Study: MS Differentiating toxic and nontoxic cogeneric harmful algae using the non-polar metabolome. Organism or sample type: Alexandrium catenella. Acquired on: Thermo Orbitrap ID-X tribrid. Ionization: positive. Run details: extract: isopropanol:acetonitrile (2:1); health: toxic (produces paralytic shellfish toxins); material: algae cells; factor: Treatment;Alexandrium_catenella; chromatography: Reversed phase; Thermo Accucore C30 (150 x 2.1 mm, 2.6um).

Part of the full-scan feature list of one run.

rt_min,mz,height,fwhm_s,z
1.64,386.290,1.5e6,2,1
1.64,933.576,1.5e6,3,1
1.64,464.814,1.3e6,2,2
1.64,543.361,7.2e5,6,2
1.64,509.356,6.8e5,3,2
1.64,634.416,6.0e5,5,-
1.64,905.524,5.8e5,4,-
1.65,486.355,5.5e6,3,1
1.65,444.308,4.9e6,3,1
1.65,500.371,4.6e6,3,1
1.65,868.599,3.0e6,3,1
1.65,912.626,2.8e6,3,1
1.65,889.549,2.6e6,4,1
1.65,442.801,1.7e6,3,2
1.65,574.395,9.5e5,3,-
1.65,684.432,8.0e5,4,1
1.66,824.573,2.5e6,3,1
1.66,429.301,1.1e6,3,2
1.66,421.233,9.2e5,3,-
1.66,845.523,4.2e6,3,1
1.66,780.547,3.2e6,3,1
1.66,773.445,1.5e6,3,-
1.66,817.471,9.9e5,3,-
1.67,736.521,3.4e6,3,1
1.67,729.419,1.1e6,3,-
1.68,301.141,8.2e5,3,-
1.68,150.027,5.6e5,3,-
1.69,354.984,3.5e6,3,-
1.69,173.448,1.3e6,6,-
1.69,685.392,1.2e6,4,-
1.69,603.410,8.5e5,4,-
1.69,691.461,5.6e5,4,-
1.70,648.468,5.0e6,4,1
1.70,692.495,3.9e6,4,1
1.70,641.366,1.2e6,3,-
1.70,660.490,6.7e5,4,-
1.70,647.437,6.5e5,4,-
1.71,616.463,1.6e6,3,1
1.71,597.340,1.4e6,3,-
1.72,581.366,4.9e6,4,1
1.72,572.437,3.6e6,3,1
1.72,332.331,3.3e6,4,1
1.72,427.305,2.9e6,3,-
1.72,584.356,1.8e6,3,1
1.72,559.384,1.3e6,3,-
1.72,622.408,6.5e5,3,2
1.73,537.340,5.5e6,3,1
1.73,471.332,3.0e6,3,1
1.73,515.358,1.9e6,2,1
1.73,377.269,9.8e5,3,-
1.73,574.395,6.5e5,3,-
1.73,467.302,6.2e5,3,-
1.73,553.314,5.7e5,4,-
1.74,578.382,1.3e6,4,-
1.74,1094.705,1.2e6,4,1
1.74,600.395,1.2e6,3,2
1.74,558.436,9.5e5,4,-
1.74,561.304,8.7e5,4,1
1.74,495.333,8.7e5,3,-
1.74,271.154,7.7e5,2,-
1.74,646.395,7.2e5,6,-
1.74,584.379,6.4e5,4,-
1.75,384.311,5.0e6,3,1
1.75,534.356,3.5e6,3,2
1.75,556.369,2.4e6,4,2
1.75,598.395,1.9e6,5,-
1.75,405.261,1.6e6,4,1
1.75,514.410,1.4e6,4,1
1.75,512.416,7.0e5,4,-
1.75,445.314,6.8e5,3,-
1.75,423.332,5.7e5,4,-
1.76,424.363,4.9e6,4,1
1.76,379.305,3.3e6,3,1
1.76,512.343,3.1e6,3,2
1.76,449.287,2.4e6,4,1
1.76,1050.678,2.3e6,4,1
1.76,468.389,2.2e6,3,1
1.76,401.287,9.8e5,3,-
1.76,1138.731,7.3e5,3,-
1.77,1006.652,4.9e6,2,1
1.77,291.253,4.1e6,3,1
1.77,1054.710,1.3e6,3,1
1.77,558.385,1.1e6,3,2
1.77,422.384,9.4e5,3,-
1.77,580.398,6.4e5,3,-
1.77,1098.736,5.9e5,3,-
1.77,336.311,4.0e6,3,1
1.77,490.330,3.6e6,4,2
1.77,514.359,2.2e6,3,2
1.77,468.317,2.0e6,3,2
1.77,308.280,1.7e6,3,1
1.77,1010.684,1.7e6,3,1
1.77,560.379,1.4e6,8,1
1.77,536.372,1.3e6,3,2
1.77,357.261,7.9e5,3,-
1.78,966.657,3.0e6,3,1
1.78,492.345,2.5e6,3,2
1.78,902.605,6.0e5,3,1
1.79,922.631,4.9e6,3,1
1.79,470.332,2.3e6,3,2
1.79,692.416,1.5e6,6,1
1.79,516.353,7.7e5,6,-
1.79,664.385,7.0e5,7,1
1.79,814.552,6.3e5,3,1
1.79,858.579,5.9e5,3,1
1.80,742.495,3.8e6,3,1
1.80,708.411,8.8e5,5,1
1.80,448.319,8.7e5,3,-
1.80,476.358,8.0e5,3,-
1.80,770.526,7.0e5,3,1
1.80,648.432,6.5e5,3,1
1.81,698.469,2.3e6,4,1
1.81,726.500,6.6e5,3,1
1.82,544.363,1.6e6,3,1
1.82,654.442,1.5e6,3,1
1.82,604.406,9.1e5,4,1
1.82,1030.688,8.1e5,3,1
1.82,588.411,8.0e5,3,1
1.82,709.356,7.7e5,4,1
1.82,298.274,6.3e5,6,1
1.82,568.387,6.2e5,3,-
1.83,524.361,8.3e5,3,2
1.83,546.374,7.1e5,3,2
1.83,610.416,5.7e5,3,1
1.84,702.500,5.3e6,3,1
1.84,502.348,8.6e5,3,2
1.84,564.390,6.8e5,3,-
1.84,326.378,6.4e5,3,1
1.85,658.474,4.6e6,3,1
1.85,942.636,1.3e6,3,1
1.85,480.335,9.7e5,3,2
1.85,986.662,7.7e5,4,1
1.85,518.369,5.6e5,4,1
1.86,614.447,4.6e6,3,1
1.86,898.610,2.3e6,3,1
1.86,520.384,1.3e6,3,1
1.86,679.276,8.7e5,3,1
1.86,343.332,6.3e5,5,1
1.86,458.322,5.7e5,3,2
1.87,854.584,3.3e6,3,1
1.87,560.416,5.6e5,2,-
1.88,526.395,4.4e6,3,1
1.88,810.558,3.8e6,3,1
1.88,488.358,2.0e6,4,-
1.88,909.587,7.2e5,4,2
1.89,766.531,4.8e6,3,1
1.89,444.332,1.2e6,4,1
1.89,614.426,9.2e5,4,1
1.89,1022.568,6.4e5,11,1
1.89,722.505,5.0e6,3,1
1.89,482.369,3.3e6,3,1
1.89,438.343,2.4e6,4,1
1.89,865.561,2.3e6,4,2
1.89,887.574,1.3e6,6,2
1.89,512.356,1.1e6,3,1
1.89,466.374,1.0e6,4,1
1.89,510.400,8.1e5,3,1
1.89,443.298,6.8e5,4,1
1.89,487.324,6.2e5,3,-
1.90,712.442,4.3e6,6,1
1.90,821.534,4.3e6,5,2
1.90,626.426,3.9e6,3,1
1.90,843.547,3.2e6,5,2
1.90,641.188,2.4e6,3,1
1.90,394.316,1.4e6,3,1
1.90,701.246,7.3e5,3,-
1.90,399.272,7.2e5,3,-
1.90,597.727,6.8e5,4,3
1.90,377.290,6.7e5,3,-
1.90,630.479,6.0e5,3,1
1.91,422.348,1.1e6,3,1
1.91,378.321,8.1e5,3,-
1.91,586.453,7.1e5,3,-
1.92,799.521,5.4e6,6,2
1.92,836.552,1.6e6,7,-
1.92,547.403,1.3e6,2,1
1.92,726.458,1.2e6,4,1
1.92,542.426,8.7e5,3,1
1.92,227.201,6.7e5,4,-
1.92,830.469,5.9e5,7,1
1.93,733.482,5.3e6,6,2
1.93,646.416,9.7e5,4,1
1.93,498.400,7.3e5,3,-
1.93,642.220,5.9e5,4,-
1.94,711.469,5.3e6,6,2
1.94,546.400,5.2e6,3,1
1.94,689.456,4.1e6,6,2
1.94,607.183,3.4e6,4,1
1.94,685.251,1.5e6,4,1
1.94,360.362,1.5e6,3,1
1.94,625.193,8.9e5,4,1
1.94,454.374,6.0e5,3,-
1.94,647.175,5.6e5,4,1
1.95,556.384,4.8e6,3,1
1.95,502.374,3.9e6,3,1
1.95,667.443,2.8e6,6,2
1.95,645.429,2.2e6,5,2
1.95,391.263,1.0e6,3,1
1.95,760.542,9.9e5,3,1
1.95,402.358,8.9e5,3,-
1.95,530.405,5.8e5,3,-
1.96,458.348,2.1e6,3,1
1.96,716.516,2.0e6,3,1
1.96,623.416,1.2e6,6,2
1.96,486.379,9.1e5,3,-
1.96,660.432,8.1e5,4,1
1.96,790.516,5.7e5,3,2
1.97,414.321,2.2e6,3,1
1.97,688.463,7.9e5,4,1
1.97,456.368,7.2e5,3,-
1.98,672.489,3.5e6,3,1
1.98,325.358,1.0e6,3,-
1.98,691.471,9.8e5,3,1
1.98,638.426,9.1e5,4,1
1.98,601.403,8.1e5,6,2
1.98,656.416,7.1e5,7,1
1.98,357.242,6.2e5,3,1
1.99,800.604,1.5e6,3,-
1.99,752.494,8.1e5,3,-
1.99,834.536,6.4e5,17,-
2.00,628.463,5.3e6,3,1
2.00,590.390,4.7e6,3,1
2.00,562.395,7.8e5,3,-
2.00,686.447,1.1e6,4,1
2.00,908.652,8.9e5,3,1
2.00,840.477,7.2e5,4,1
2.00,644.437,6.3e5,7,-
2.00,510.364,5.8e5,3,-
2.01,979.740,5.4e6,2,1
2.01,652.442,2.8e6,3,1
2.01,1001.722,2.5e6,2,1
2.01,864.625,1.1e6,3,1
2.02,173.448,6.5e5,5,-
2.03,613.352,4.8e6,4,1
2.03,712.463,2.6e6,4,1
2.03,820.599,2.0e6,3,1
2.03,648.891,1.7e6,3,-
2.03,535.321,1.4e6,3,1
2.03,963.567,1.4e6,2,2
2.03,1278.745,1.2e6,3,1
2.03,662.448,1.2e6,3,1
2.03,466.337,5.7e5,3,-
2.04,732.547,4.0e6,3,1
2.04,604.406,3.9e6,3,1
2.04,776.573,2.8e6,3,1
2.04,602.426,2.2e6,6,1
2.04,463.131,2.1e6,3,1
2.04,752.473,1.4e6,4,1
2.04,654.458,9.5e5,4,-
2.04,422.311,7.3e5,3,-
2.04,480.157,7.2e5,3,-
2.04,371.101,7.1e5,3,-
2.04,464.130,6.4e5,3,-
2.04,630.379,5.8e5,4,-
2.05,656.437,1.6e6,4,1
2.05,501.340,1.1e6,3,-
2.05,508.188,9.2e5,2,-
2.05,632.437,6.6e5,4,-
2.05,820.557,5.6e5,3,-
2.06,688.521,4.7e6,3,1
2.06,353.389,3.2e6,3,1
2.06,666.458,2.2e6,3,1
2.06,766.489,1.0e6,3,1
2.06,726.479,1.0e6,4,1
2.06,658.453,8.1e5,4,1
2.06,718.468,7.1e5,4,-
2.06,1078.709,6.7e5,2,1
2.06,642.421,5.8e5,6,1
2.07,644.494,4.6e6,3,1
2.07,588.411,3.8e6,5,1
2.07,530.348,1.4e6,3,1
2.07,670.453,9.4e5,7,1
2.07,457.314,8.7e5,3,-
2.07,526.359,7.0e5,3,2
2.07,615.404,6.3e5,3,-
2.07,548.372,6.0e5,3,-
2.08,600.468,5.2e6,3,1
2.08,480.390,1.4e6,2,1
2.08,1034.683,9.1e5,3,-
2.08,504.346,8.4e5,3,2
2.08,592.361,6.8e5,3,1
2.08,385.343,6.3e5,3,-
2.09,946.631,1.8e6,3,1
2.09,990.657,1.4e6,3,1
2.09,391.263,1.3e6,3,1
2.09,994.688,7.7e5,3,1
2.09,562.402,6.9e5,4,-
2.09,1038.715,6.4e5,3,-
2.09,506.361,6.3e5,2,-
2.10,472.363,2.4e6,3,1
2.10,902.605,2.1e6,3,1
2.10,520.355,1.3e6,4,1
2.10,936.610,7.3e5,4,2
2.10,682.453,5.7e5,8,-
2.11,408.332,4.5e6,3,1
2.11,285.290,4.5e6,3,1
2.11,641.188,2.0e6,3,1
2.11,858.579,2.0e6,3,1
2.11,701.246,2.0e6,3,1
2.11,820.557,2.0e6,3,-
2.11,906.636,1.4e6,3,1
2.11,950.662,1.2e6,3,1
2.11,702.479,1.2e6,3,1
2.11,436.363,1.2e6,3,-
2.11,752.494,1.0e6,4,1
2.11,920.588,9.4e5,2,-
2.11,746.521,8.5e5,3,1
2.11,616.406,7.5e5,6,1
2.11,834.572,5.8e5,2,-
2.11,626.426,3.9e6,4,1
2.11,814.553,1.7e6,3,1
2.11,616.442,1.7e6,3,1
2.11,892.583,1.6e6,3,2
2.11,473.345,1.1e6,3,-
2.11,496.421,1.1e6,3,-
2.11,914.597,9.5e5,4,2
2.11,872.529,6.0e5,17,1
2.11,540.447,5.7e5,3,-
2.12,862.610,1.8e6,3,1
2.12,818.584,1.8e6,3,-
2.12,770.526,9.7e5,3,1
2.12,896.573,6.9e5,13,-
2.12,1063.633,5.7e5,2,1
2.13,848.558,1.9e6,4,2
2.13,452.395,1.4e6,3,1
2.13,429.319,1.3e6,3,1
2.13,696.468,1.1e6,4,1
2.13,407.337,9.4e5,3,1
2.14,380.337,4.1e6,3,1
2.14,363.311,3.3e6,3,1
2.14,826.545,3.0e6,3,2
2.14,857.562,2.4e6,4,2
2.14,408.368,2.0e6,3,1
2.14,870.571,1.9e6,4,2
2.14,856.557,1.8e6,3,-
2.14,774.557,1.8e6,3,1
2.14,879.576,1.6e6,4,2
2.14,576.332,1.2e6,3,1
2.14,618.379,1.2e6,3,-
2.14,901.589,1.1e6,3,2
2.14,548.301,1.1e6,3,1
2.14,385.292,9.4e5,3,-
2.14,531.274,9.2e5,3,1
2.14,474.778,8.4e5,3,2
2.14,619.383,7.9e5,2,-
2.14,364.306,7.6e5,3,-
2.14,726.500,7.5e5,3,-
2.14,652.442,7.1e5,5,1
2.14,923.603,6.7e5,3,2
2.14,922.667,5.8e5,3,1
2.15,596.416,4.2e6,3,1
2.15,319.284,2.8e6,3,1
2.15,480.787,2.4e6,4,2
2.15,804.532,2.3e6,3,2
2.15,835.550,2.2e6,4,2
2.15,782.519,2.2e6,4,2
2.15,364.342,1.6e6,3,1
2.15,336.311,1.6e6,3,-
2.15,730.531,1.5e6,3,1
2.15,544.384,1.3e6,3,1
2.15,686.505,1.3e6,3,1
2.15,960.532,9.6e5,3,-
2.15,878.641,9.3e5,2,1
2.15,678.458,7.6e5,3,-
2.15,696.447,7.3e5,6,1
2.15,634.453,7.0e5,4,1
2.15,473.779,6.7e5,3,2
2.15,590.351,6.7e5,3,-
2.15,910.589,6.0e5,14,1
2.15,698.484,5.7e5,6,1
2.16,653.345,3.6e6,3,1
2.16,631.363,3.1e6,4,1
2.16,791.524,2.9e6,4,2
2.16,718.468,2.8e6,3,1
2.16,813.537,2.8e6,5,2
2.16,760.505,1.9e6,4,2
2.16,732.484,1.7e6,3,1
2.16,481.786,1.6e6,3,2
2.16,834.615,1.6e6,3,1
2.16,978.542,1.4e6,6,1
2.16,1278.745,6.7e5,2,-
2.17,488.794,2.9e6,3,2
2.17,790.589,2.0e6,3,1
2.17,692.473,1.9e6,3,1
2.17,738.492,1.5e6,4,2
2.17,312.363,1.1e6,3,-
2.17,642.479,1.0e6,3,-
2.17,531.802,5.8e5,3,2
2.18,724.410,5.5e6,3,1
2.18,854.493,4.7e6,3,1
2.18,738.426,3.6e6,3,1
2.18,769.511,3.2e6,5,2
2.18,487.795,2.8e6,3,2
2.18,746.563,2.6e6,3,1
2.18,706.489,1.4e6,3,1
2.18,716.479,1.2e6,4,2
2.18,352.321,1.1e6,5,-
2.18,868.524,1.1e6,9,1
2.18,598.453,1.0e6,3,1
2.18,792.505,9.8e5,5,1
